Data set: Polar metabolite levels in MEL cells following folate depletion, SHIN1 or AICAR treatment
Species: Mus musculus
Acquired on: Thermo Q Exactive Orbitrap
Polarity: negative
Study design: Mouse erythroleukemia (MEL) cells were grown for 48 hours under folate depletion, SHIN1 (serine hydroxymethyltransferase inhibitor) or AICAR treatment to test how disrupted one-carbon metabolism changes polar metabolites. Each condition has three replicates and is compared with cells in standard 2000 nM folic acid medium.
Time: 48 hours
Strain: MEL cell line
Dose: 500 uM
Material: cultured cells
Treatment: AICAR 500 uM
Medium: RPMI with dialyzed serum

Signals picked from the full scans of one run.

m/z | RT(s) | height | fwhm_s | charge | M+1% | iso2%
232.082 | 588 | 1.1e5 | 9 | - | - | -
240.051 | 588 | 1.0e5 | 20 | - | - | -
158.009 | 588 | 9.8e4 | 23 | - | - | -
147.043 | 590 | 1.1e6 | 14 | - | - | -
659.232 | 590 | 6.5e5 | 11 | - | - | -
186.025 | 590 | 3.9e5 | 16 | - | - | -
353.072 | 590 | 3.6e5 | 11 | - | - | -
476.164 | 590 | 3.6e5 | 9 | - | - | -
201.051 | 590 | 2.9e5 | 20 | - | - | -
315.068 | 590 | 2.8e5 | 11 | - | - | -
379.052 | 590 | 2.4e5 | 14 | - | - | -
346.041 | 590 | 2.3e5 | 23 | - | - | -
107.066 | 590 | 2.3e5 | 11 | - | - | -
512.051 | 590 | 2.1e5 | 12 | 1 | 15 | -
272.041 | 590 | 2.0e5 | 25 | - | - | -
317.032 | 590 | 1.9e5 | 20 | - | - | -
489.142 | 590 | 1.8e5 | 14 | - | - | -
129.032 | 590 | 1.7e5 | 11 | - | - | -
416.083 | 590 | 1.3e5 | 11 | - | - | -
125.024 | 590 | 1.3e5 | 57 | - | - | -
278.068 | 590 | 9.5e4 | 9 | - | - | -
512.177 | 591 | 1.1e5 | 9 | - | - | -
202.035 | 592 | 1.1e6 | 16 | 1 | 7 | -
168.043 | 592 | 7.7e5 | 14 | - | - | -
351.093 | 592 | 5.2e5 | 11 | - | - | -
167.035 | 592 | 4.1e5 | 14 | - | - | -
146.059 | 592 | 2.6e5 | 14 | - | - | -
128.040 | 592 | 2.4e5 | 9 | - | - | -
123.993 | 592 | 2.3e5 | 14 | - | - | -
242.079 | 592 | 2.2e5 | 9 | - | - | -
335.061 | 592 | 2.2e5 | 23 | - | - | -
218.067 | 592 | 2.1e5 | 11 | - | - | -
151.056 | 592 | 1.7e5 | 11 | - | - | -
310.020 | 592 | 1.7e5 | 20 | - | - | -
221.030 | 592 | 1.6e5 | 18 | - | - | -
200.069 | 592 | 1.5e5 | 11 | - | - | -
98.974 | 592 | 1.5e5 | 14 | - | - | -
226.048 | 592 | 1.5e5 | 9 | - | - | -
300.072 | 592 | 1.4e5 | 27 | - | - | -
293.099 | 592 | 1.4e5 | 9 | - | - | -
146.019 | 592 | 1.1e5 | 11 | - | - | -
280.035 | 594 | 1.1e6 | 11 | - | - | -
95.962 | 594 | 6.6e5 | 14 | - | - | -
427.125 | 594 | 5.5e5 | 11 | - | - | -
301.065 | 594 | 5.3e5 | 9 | - | - | -
351.057 | 594 | 4.1e5 | 27 | - | - | -
365.124 | 594 | 3.1e5 | 9 | - | - | -
548.190 | 594 | 2.7e5 | 9 | - | - | -
223.045 | 594 | 2.2e5 | 11 | - | - | -
218.035 | 594 | 1.5e5 | 11 | - | - | -
257.041 | 594 | 1.2e5 | 11 | - | - | -
232.046 | 594 | 1.2e5 | 23 | - | - | -
174.947 | 594 | 9.8e4 | 14 | - | - | -
228.999 | 594 | 7.7e4 | 18 | - | - | -
267.072 | 597 | 8.1e5 | 16 | 1 | 14 | -
300.036 | 597 | 5.6e5 | 18 | 1 | 12 | 12
343.091 | 597 | 3.4e5 | 14 | - | - | -
88.988 | 597 | 2.4e5 | 52 | - | - | -
201.040 | 597 | 1.9e5 | 11 | - | - | -
247.045 | 597 | 1.8e5 | 32 | - | - | -
203.535 | 597 | 1.7e5 | 9 | - | - | -
265.056 | 597 | 1.5e5 | 27 | - | - | -
157.123 | 597 | 1.4e5 | 64 | - | - | -
100.040 | 597 | 1.1e5 | 39 | - | - | -
305.032 | 597 | 1.1e5 | 9 | - | - | -
271.057 | 597 | 9.7e4 | 18 | - | - | -
306.063 | 597 | 8.0e4 | 11 | - | - | -
198.954 | 597 | 6.9e4 | 14 | - | - | -
261.072 | 599 | 9.2e5 | 16 | 1 | 10 | -
334.125 | 599 | 3.3e5 | 14 | - | - | -
321.027 | 599 | 2.1e5 | 36 | - | - | -
249.025 | 599 | 1.9e5 | 18 | - | - | -
558.065 | 599 | 1.7e5 | 11 | - | - | -
374.086 | 599 | 1.5e5 | 11 | - | - | -
312.057 | 599 | 1.4e5 | 11 | - | - | -
198.040 | 599 | 1.2e5 | 34 | - | - | -
184.025 | 599 | 1.1e5 | 16 | - | - | -
159.030 | 599 | 9.3e4 | 30 | - | - | -
170.046 | 599 | 8.7e4 | 66 | - | - | -
262.037 | 599 | 7.8e4 | 9 | - | - | -
118.051 | 599 | 7.5e4 | 50 | - | - | -
287.049 | 601 | 8.7e5 | 11 | - | - | -
278.057 | 601 | 7.6e5 | 9 | - | - | -
336.109 | 601 | 7.5e5 | 9 | - | - | -
132.025 | 601 | 6.9e5 | 9 | - | - | -
319.076 | 601 | 4.8e5 | 11 | - | - | -
347.122 | 601 | 4.5e5 | 14 | - | - | -
133.027 | 601 | 3.9e5 | 14 | - | - | -
334.046 | 601 | 3.4e5 | 11 | - | - | -
172.010 | 601 | 3.2e5 | 11 | - | - | -
323.042 | 601 | 3.1e5 | 27 | - | - | -
199.024 | 601 | 2.8e5 | 16 | - | - | -
200.020 | 601 | 2.7e5 | 32 | - | - | -
272.053 | 601 | 2.2e5 | 11 | - | - | -
352.069 | 601 | 1.7e5 | 11 | - | - | -
466.101 | 601 | 1.5e5 | 11 | - | - | -
249.042 | 601 | 1.5e5 | 11 | - | - | -
132.038 | 601 | 1.5e5 | 9 | - | - | -
391.032 | 601 | 1.5e5 | 9 | - | - | -
230.030 | 601 | 1.2e5 | 27 | - | - | -
334.058 | 601 | 1.1e5 | 14 | - | - | -
126.019 | 601 | 1.0e5 | 14 | - | - | -
169.986 | 601 | 9.3e4 | 9 | - | - | -
361.021 | 601 | 7.8e4 | 9 | - | - | -
89.044 | 601 | 7.2e4 | 9 | - | - | -
352.059 | 601 | 6.9e4 | 9 | - | - | -
297.036 | 603 | 1.1e6 | 16 | 1 | 11 | -
350.053 | 603 | 7.7e5 | 11 | - | - | -
277.056 | 603 | 6.8e5 | 36 | - | - | -
363.074 | 603 | 4.4e5 | 11 | - | - | -
171.006 | 603 | 4.0e5 | 11 | - | - | -
290.051 | 603 | 3.0e5 | 29 | - | - | -
268.030 | 603 | 3.0e5 | 20 | - | - | -
164.049 | 603 | 2.8e5 | 14 | - | - | -
380.064 | 603 | 2.6e5 | 11 | - | - | -
382.079 | 603 | 2.3e5 | 11 | - | - | -
329.120 | 603 | 2.2e5 | 9 | - | - | -
419.046 | 603 | 2.1e5 | 11 | - | - | -
282.082 | 603 | 2.1e5 | 11 | - | - | -
349.057 | 603 | 2.1e5 | 7 | - | - | -
118.998 | 603 | 2.1e5 | 43 | - | - | -
164.063 | 603 | 1.9e5 | 18 | - | - | -
492.074 | 603 | 1.7e5 | 9 | - | - | -
273.025 | 603 | 1.6e5 | 16 | - | - | -
190.052 | 603 | 1.4e5 | 18 | - | - | -
299.052 | 603 | 1.2e5 | 14 | - | - | -
197.009 | 603 | 1.2e5 | 23 | - | - | -
316.031 | 603 | 1.1e5 | 11 | - | - | -
240.014 | 603 | 8.6e4 | 14 | - | - | -
236.077 | 603 | 8.3e4 | 9 | - | - | -
321.094 | 603 | 8.1e4 | 37 | - | - | -
186.038 | 606 | 4.5e5 | 23 | - | - | -
302.052 | 606 | 3.7e5 | 18 | - | - | -
278.051 | 606 | 2.7e5 | 16 | - | - | -
110.024 | 606 | 2.5e5 | 25 | - | - | -
470.093 | 606 | 2.3e5 | 9 | - | - | -
491.095 | 606 | 2.0e5 | 9 | - | - | -
319.031 | 606 | 1.9e5 | 16 | - | - | -
448.103 | 606 | 1.8e5 | 9 | - | - | -
229.011 | 606 | 1.5e5 | 11 | - | - | -
305.070 | 606 | 1.4e5 | 14 | - | - | -
212.020 | 606 | 1.4e5 | 20 | - | - | -
179.019 | 606 | 1.4e5 | 30 | - | - | -
165.053 | 606 | 1.2e5 | 18 | - | - | -
333.047 | 606 | 1.1e5 | 11 | - | - | -
361.041 | 606 | 9.0e4 | 23 | - | - | -
317.062 | 606 | 8.6e4 | 25 | - | - | -
204.036 | 606 | 8.0e4 | 20 | - | - | -
309.046 | 606 | 7.9e4 | 23 | - | - | -
509.106 | 606 | 7.2e4 | 13 | - | - | -
362.072 | 608 | 1.0e6 | 16 | - | - | -
502.118 | 608 | 8.5e5 | 9 | 1 | 12 | 5
520.120 | 608 | 5.5e5 | 14 | 1 | 18 | -
234.025 | 608 | 4.7e5 | 14 | - | - | -
201.004 | 608 | 4.7e5 | 16 | - | - | -
306.046 | 608 | 4.6e5 | 18 | - | - | -
229.035 | 608 | 4.4e5 | 48 | - | - | -
160.025 | 608 | 3.4e5 | 16 | - | - | -
248.077 | 608 | 3.2e5 | 14 | - | - | -
300.048 | 608 | 3.1e5 | 16 | - | - | -
164.064 | 608 | 2.2e5 | 18 | - | - | -
344.026 | 608 | 2.1e5 | 16 | - | - | -
411.068 | 608 | 1.9e5 | 18 | - | - | -
858.188 | 608 | 1.6e5 | 11 | - | - | -
243.014 | 608 | 1.2e5 | 16 | - | - | -
259.022 | 608 | 1.1e5 | 11 | - | - | -
524.066 | 608 | 7.6e4 | 9 | - | - | -
192.990 | 610 | 8.1e5 | 11 | - | - | -
529.081 | 610 | 6.8e5 | 14 | 1 | 21 | -
78.959 | 610 | 5.7e5 | 16 | - | - | -
168.024 | 610 | 5.4e5 | 11 | - | - | -
764.088 | 610 | 5.4e5 | 11 | 1 | 32 | -
697.102 | 610 | 4.4e5 | 11 | 1 | 18 | -
346.056 | 610 | 3.9e5 | 14 | - | - | -
415.033 | 610 | 3.8e5 | 14 | - | - | -
138.980 | 610 | 3.5e5 | 11 | - | - | -
377.035 | 610 | 3.4e5 | 14 | - | - | -
466.002 | 610 | 3.2e5 | 16 | - | - | -
515.066 | 610 | 2.6e5 | 11 | 1 | 16 | -
84.265 | 610 | 2.6e5 | 14 | - | - | -
341.047 | 610 | 2.2e5 | 11 | - | - | -
447.991 | 610 | 2.1e5 | 14 | - | - | -
75.016 | 610 | 2.0e5 | 11 | - | - | -
119.035 | 610 | 1.7e5 | 30 | - | - | -
75.014 | 610 | 1.6e5 | 9 | - | - | -
363.051 | 610 | 1.5e5 | 11 | - | - | -
460.073 | 610 | 1.4e5 | 14 | - | - | -
441.029 | 610 | 1.4e5 | 16 | - | - | -
510.104 | 610 | 1.3e5 | 15 | 1 | 12 | -
656.110 | 610 | 1.1e5 | 9 | - | - | -
572.088 | 610 | 9.8e4 | 9 | - | - | -
290.967 | 610 | 9.7e4 | 14 | - | - | -
376.052 | 610 | 6.9e4 | 30 | - | - | -
487.099 | 613 | 5.5e5 | 11 | 1 | 15 | -
158.993 | 613 | 5.3e5 | 14 | - | - | -
364.052 | 613 | 3.9e5 | 16 | - | - | -
337.082 | 613 | 3.0e5 | 11 | - | - | -
100.004 | 613 | 2.4e5 | 7 | - | - | -
524.101 | 613 | 2.4e5 | 16 | - | - | -
499.071 | 613 | 2.3e5 | 11 | - | - | -
152.996 | 613 | 1.5e5 | 18 | - | - | -
547.092 | 613 | 1.4e5 | 11 | - | - | -
293.051 | 613 | 1.4e5 | 34 | - | - | -
375.011 | 613 | 1.0e5 | 11 | - | - | -
249.061 | 613 | 9.4e4 | 16 | - | - | -
510.073 | 614 | 9.2e4 | 16 | - | - | -
71.014 | 615 | 8.6e5 | 16 | - | - | -
944.141 | 615 | 2.8e5 | 11 | - | - | -
243.098 | 615 | 1.9e5 | 14 | - | - | -
317.051 | 615 | 1.8e5 | 18 | - | - | -
279.035 | 615 | 1.2e5 | 27 | - | - | -
323.028 | 615 | 1.1e5 | 11 | - | - | -
185.056 | 615 | 9.6e4 | 14 | - | - | -
394.092 | 615 | 9.1e4 | 11 | - | - | -
333.094 | 615 | 8.6e4 | 18 | - | - | -
162.041 | 615 | 7.5e4 | 21 | - | - | -
507.053 | 616 | 2.1e5 | 8 | 1 | 17 | -
514.081 | 616 | 1.1e5 | 9 | 1 | 31 | -
202.072 | 617 | 6.9e5 | 16 | - | - | -
203.067 | 617 | 2.2e5 | 14 | - | - | -
73.029 | 617 | 1.7e5 | 14 | - | - | -
322.044 | 617 | 1.6e5 | 14 | - | - | -
331.007 | 617 | 1.6e5 | 9 | - | - | -
378.067 | 617 | 1.2e5 | 14 | - | - | -
219.051 | 617 | 1.1e5 | 14 | - | - | -
74.994 | 617 | 1.1e5 | 57 | - | - | -
290.088 | 617 | 9.7e4 | 11 | - | - | -
112.040 | 617 | 7.9e4 | 46 | - | - | -
217.035 | 617 | 7.7e4 | 43 | - | - | -
274.020 | 617 | 6.9e4 | 16 | - | - | -
143.994 | 619 | 1.0e6 | 9 | - | - | -
168.990 | 619 | 1.0e6 | 9 | - | - | -
361.017 | 619 | 7.3e5 | 9 | - | - | -
176.020 | 619 | 6.6e5 | 11 | - | - | -
219.014 | 619 | 5.0e5 | 23 | - | - | -
72.009 | 619 | 4.5e5 | 11 | - | - | -
628.058 | 619 | 2.2e5 | 11 | - | - | -
346.017 | 619 | 2.0e5 | 9 | - | - | -
379.031 | 619 | 1.7e5 | 18 | - | - | -
236.041 | 619 | 1.5e5 | 14 | - | - | -
332.062 | 619 | 1.4e5 | 30 | - | - | -
306.066 | 619 | 1.2e5 | 9 | - | - | -
218.030 | 619 | 1.2e5 | 30 | - | - | -
265.019 | 619 | 1.1e5 | 16 | - | - | -
347.002 | 619 | 1.1e5 | 9 | - | - | -
184.061 | 619 | 7.0e4 | 16 | - | - | -
143.035 | 622 | 5.2e5 | 14 | - | - | -
343.042 | 622 | 4.6e5 | 14 | - | - | -
353.053 | 622 | 3.4e5 | 18 | - | - | -
335.042 | 622 | 3.4e5 | 21 | 1 | 17 | -
336.057 | 622 | 2.3e5 | 39 | - | - | -
171.041 | 622 | 2.0e5 | 14 | - | - | -
248.041 | 622 | 1.4e5 | 16 | - | - | -
234.061 | 622 | 1.4e5 | 23 | - | - | -
229.046 | 622 | 1.4e5 | 14 | - | - | -
204.015 | 622 | 1.3e5 | 14 | - | - | -
141.019 | 622 | 1.1e5 | 46 | - | - | -
352.057 | 622 | 1.1e5 | 14 | - | - | -
367.052 | 622 | 8.3e4 | 25 | - | - | -
408.046 | 622 | 8.1e4 | 14 | - | - | -
291.083 | 624 | 7.1e5 | 14 | 1 | 10 | -
111.008 | 624 | 6.6e5 | 21 | - | - | -
383.046 | 624 | 5.4e5 | 16 | 1 | 17 | -
401.057 | 624 | 4.5e5 | 14 | - | - | -
275.040 | 624 | 3.9e5 | 55 | - | - | -
409.042 | 624 | 3.2e5 | 12 | - | - | -
116.983 | 624 | 2.4e5 | 50 | - | - | -
157.014 | 624 | 1.6e5 | 28 | - | - | -
419.068 | 624 | 1.6e5 | 14 | - | - | -
260.088 | 624 | 1.6e5 | 14 | - | - | -
204.999 | 624 | 1.4e5 | 62 | - | - | -
83.014 | 624 | 1.3e5 | 18 | - | - | -
214.035 | 624 | 1.1e5 | 18 | - | - | -
427.053 | 624 | 1.1e5 | 16 | - | - | -
342.047 | 624 | 9.3e4 | 16 | - | - | -
334.046 | 624 | 7.5e4 | 16 | - | - | -
100.985 | 626 | 4.2e5 | 71 | - | - | -
371.047 | 626 | 2.7e5 | 18 | - | - | -
229.082 | 626 | 2.6e5 | 14 | - | - | -
85.029 | 626 | 2.5e5 | 25 | - | - | -
245.030 | 626 | 2.3e5 | 16 | - | - | -
152.980 | 626 | 1.2e5 | 16 | - | - | -
390.981 | 626 | 1.2e5 | 16 | - | - | -
389.057 | 626 | 1.0e5 | 18 | - | - | -
294.993 | 626 | 1.0e5 | 21 | - | - | -
124.988 | 626 | 9.7e4 | 62 | - | - | -
372.970 | 626 | 9.5e4 | 16 | - | - | -
177.040 | 626 | 6.9e4 | 23 | - | - | -
239.016 | 629 | 7.4e5 | 12 | - | - | -
247.030 | 629 | 6.9e5 | 14 | - | - | -
172.958 | 629 | 4.3e5 | 28 | - | - | -
153.030 | 629 | 2.9e5 | 14 | - | - | -
350.072 | 629 | 1.6e5 | 23 | - | - | -
182.993 | 629 | 1.3e5 | 25 | - | - | -
198.954 | 629 | 1.2e5 | 25 | - | - | -
116.959 | 629 | 7.4e4 | 34 | - | - | -
341.072 | 631 | 6.1e5 | 25 | 1 | 12 | -
351.037 | 631 | 5.5e5 | 14 | 1 | 10 | -
260.041 | 631 | 5.4e5 | 12 | - | - | -
407.027 | 631 | 3.4e5 | 14 | 1 | 14 | -
330.047 | 631 | 2.9e5 | 28 | - | - | -
382.550 | 631 | 2.8e5 | 14 | - | - | -
320.062 | 631 | 2.8e5 | 14 | - | - | -
295.030 | 631 | 2.7e5 | 14 | - | - | -
410.563 | 631 | 2.6e5 | 14 | 2 | 26 | -
423.022 | 631 | 2.6e5 | 12 | - | - | -
425.038 | 631 | 2.0e5 | 14 | - | - | -
153.019 | 631 | 1.8e5 | 34 | - | - | -
254.697 | 631 | 1.8e5 | 14 | - | - | -
866.128 | 631 | 1.6e5 | 14 | - | - | -
415.036 | 631 | 1.5e5 | 12 | - | - | -
228.997 | 631 | 1.5e5 | 18 | - | - | -
350.041 | 631 | 1.4e5 | 14 | - | - | -
310.988 | 631 | 1.3e5 | 14 | - | - | -
247.045 | 631 | 1.3e5 | 21 | - | - | -
258.025 | 631 | 1.3e5 | 16 | - | - | -
432.558 | 631 | 1.2e5 | 14 | 2 | 53 | -
154.947 | 631 | 1.1e5 | 25 | - | - | -
399.041 | 631 | 1.0e5 | 12 | - | - | -
453.111 | 631 | 9.8e4 | 12 | - | - | -
223.045 | 631 | 9.0e4 | 14 | - | - | -
394.062 | 631 | 8.9e4 | 25 | - | - | -
233.077 | 631 | 8.8e4 | 18 | - | - | -
406.031 | 631 | 8.6e4 | 9 | - | - | -
173.016 | 631 | 7.7e4 | 9 | - | - | -
185.009 | 633 | 1.1e6 | 28 | - | - | -
409.053 | 633 | 2.5e5 | 14 | 1 | 23 | -
489.993 | 633 | 2.0e5 | 14 | - | - | -
325.077 | 633 | 2.0e5 | 23 | - | - | -
276.072 | 633 | 1.7e5 | 14 | - | - | -
188.020 | 633 | 1.7e5 | 18 | - | - | -
511.962 | 633 | 1.5e5 | 14 | 1 | 24 | 16
358.041 | 633 | 1.5e5 | 14 | - | - | -
245.971 | 633 | 1.5e5 | 16 | - | - | -
167.997 | 633 | 1.2e5 | 9 | - | - | -
402.068 | 633 | 1.1e5 | 12 | - | - | -
232.924 | 633 | 8.4e4 | 23 | - | - | -
277.020 | 633 | 7.7e4 | 23 | - | - | -
94.993 | 633 | 7.5e4 | 28 | - | - | -
140.012 | 636 | 9.7e5 | 14 | - | - | -
369.031 | 636 | 2.6e5 | 9 | - | - | -
112.004 | 636 | 2.4e5 | 7 | - | - | -
385.025 | 636 | 1.3e5 | 12 | - | - | -
294.083 | 636 | 8.3e4 | 16 | - | - | -
215.019 | 636 | 8.0e4 | 25 | - | - | -
365.017 | 638 | 6.6e5 | 14 | 1 | 10 | -
377.016 | 638 | 6.2e5 | 12 | 1 | 12 | -
395.027 | 638 | 5.0e5 | 16 | - | - | -
229.011 | 638 | 2.6e5 | 16 | - | - | -
242.030 | 638 | 1.8e5 | 12 | - | - | -
201.051 | 638 | 1.8e5 | 12 | - | - | -
293.175 | 638 | 1.7e5 | 53 | - | - | -
358.955 | 638 | 1.6e5 | 14 | - | - | -
394.031 | 638 | 1.5e5 | 16 | - | - | -
376.020 | 638 | 1.5e5 | 12 | - | - | -
350.053 | 638 | 1.4e5 | 16 | - | - | -
219.062 | 638 | 1.4e5 | 11 | - | - | -
335.006 | 638 | 1.4e5 | 11 | - | - | -
184.025 | 638 | 1.3e5 | 14 | - | - | -
232.046 | 638 | 1.2e5 | 23 | - | - | -
407.008 | 638 | 8.2e4 | 9 | - | - | -
312.093 | 638 | 7.1e4 | 18 | - | - | -
102.019 | 640 | 1.0e6 | 7 | - | - | -
103.003 | 640 | 1.0e6 | 14 | - | - | -
320.030 | 640 | 6.4e5 | 21 | - | - | -
280.977 | 640 | 4.6e5 | 23 | - | - | -
203.000 | 640 | 2.1e5 | 23 | - | - | -
279.981 | 640 | 1.6e5 | 21 | - | - | -
142.014 | 640 | 1.5e5 | 23 | - | - | -
249.042 | 640 | 8.7e4 | 12 | - | - | -
266.087 | 640 | 7.1e4 | 11 | - | - | -
141.030 | 642 | 4.1e5 | 21 | - | - | -
371.017 | 642 | 3.2e5 | 14 | - | - | -
236.041 | 642 | 2.1e5 | 11 | - | - | -
327.027 | 642 | 2.0e5 | 11 | - | - | -
228.012 | 642 | 1.8e5 | 11 | - | - | -
376.984 | 642 | 1.6e5 | 14 | - | - | -
536.069 | 642 | 1.3e5 | 16 | - | - | -
103.051 | 642 | 1.0e5 | 9 | - | - | -
391.031 | 645 | 8.7e5 | 14 | - | - | -
105.022 | 645 | 7.7e5 | 16 | - | - | -
105.016 | 645 | 7.0e5 | 18 | - | - | -
384.042 | 645 | 6.2e5 | 14 | 1 | 12 | -
134.045 | 645 | 5.8e5 | 11 | - | - | -
437.033 | 645 | 3.6e5 | 14 | - | - | -
105.014 | 645 | 3.2e5 | 11 | - | - | -
348.038 | 645 | 3.2e5 | 11 | - | - | -
422.038 | 645 | 1.9e5 | 16 | - | - | -
360.944 | 645 | 1.7e5 | 14 | - | - | -
406.023 | 645 | 1.5e5 | 11 | - | - | -
124.040 | 645 | 1.2e5 | 41 | - | - | -
208.993 | 645 | 1.0e5 | 21 | - | - | -
129.007 | 645 | 1.0e5 | 11 | - | - | -
105.029 | 645 | 1.0e5 | 16 | - | - | -
175.036 | 645 | 8.0e4 | 9 | - | - | -
478.064 | 645 | 7.5e4 | 9 | - | - | -
232.961 | 645 | 7.1e4 | 11 | - | - | -
376.997 | 647 | 1.1e6 | 16 | 1 | 11 | -
333.059 | 647 | 1.1e6 | 11 | 1 | 8 | -
198.986 | 647 | 1.0e6 | 18 | - | - | -
